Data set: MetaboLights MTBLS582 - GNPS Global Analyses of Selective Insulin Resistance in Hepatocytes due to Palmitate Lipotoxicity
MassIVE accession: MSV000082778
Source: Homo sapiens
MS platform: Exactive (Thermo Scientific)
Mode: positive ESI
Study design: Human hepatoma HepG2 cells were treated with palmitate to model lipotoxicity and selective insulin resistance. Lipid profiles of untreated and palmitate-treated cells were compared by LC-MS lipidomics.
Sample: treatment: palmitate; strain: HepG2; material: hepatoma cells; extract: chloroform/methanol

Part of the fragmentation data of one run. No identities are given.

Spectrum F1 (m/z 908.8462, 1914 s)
strong, over 25%: 307.310	308.292	309.298	325.321	326.324	590.569. medium, 5 to 25%: 95.086	226.951	247.242	265.253	283.263	589.566. weak, up to 5%: 81.071	135.117.

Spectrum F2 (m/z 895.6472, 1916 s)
strong, over 25%: 116.968	195.036	827.709. medium, 5 to 25%: 95.086	549.483	551.505	571.471	573.482. weak, up to 5%: 152.989	384.326.

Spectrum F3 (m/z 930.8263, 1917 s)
strong, over 25%: 629.558	630.562	930.830. medium, 5 to 25%: 100.113. weak, up to 5%: 674.525.

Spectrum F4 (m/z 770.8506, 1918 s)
strong, over 25%: 158.964	226.951. medium, 5 to 25%: 90.977	362.926.

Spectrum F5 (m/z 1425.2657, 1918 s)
strong, over 25%: 184.074	264.040	801.694	802.698. medium, 5 to 25%: 92.111	336.927	523.472	524.469	545.453	546.454	573.485	574.485	1252.150. weak, up to 5%: 85.101	381.852	535.440.

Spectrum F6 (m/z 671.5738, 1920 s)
strong, over 25%: 105.070	303.229	671.567. medium, 5 to 25%: 92.111	147.116	161.132	369.352	372.326	386.339	387.344	388.347. weak, up to 5%: 81.071	95.086	106.073.

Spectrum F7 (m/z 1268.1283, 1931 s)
strong, over 25%: 277.213	384.326	645.557. medium, 5 to 25%: 153.042	369.348	385.328	401.354	402.353	580.905	671.569. weak, up to 5%: 124.988.

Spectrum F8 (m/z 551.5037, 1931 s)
strong, over 25%: 81.071	83.086	85.102	95.086	97.102	109.101	123.117	239.237	551.502. medium, 5 to 25%: 111.117	137.132	151.148. weak, up to 5%: 137.076.

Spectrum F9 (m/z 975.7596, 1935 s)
strong, over 25%: 907.772. medium, 5 to 25%: 88.076	226.952	603.535	625.515.

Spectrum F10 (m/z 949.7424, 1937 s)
strong, over 25%: 881.756. medium, 5 to 25%: 88.076	577.519	599.501	625.516. weak, up to 5%: 95.086.

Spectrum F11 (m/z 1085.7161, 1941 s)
strong, over 25%: 90.977	158.964. medium, 5 to 25%: 226.952. weak, up to 5%: 881.753.

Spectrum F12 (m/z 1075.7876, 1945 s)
strong, over 25%: 80.949	217.018	881.757. medium, 5 to 25%: 90.977	216.922	577.516	599.499. weak, up to 5%: 625.513.
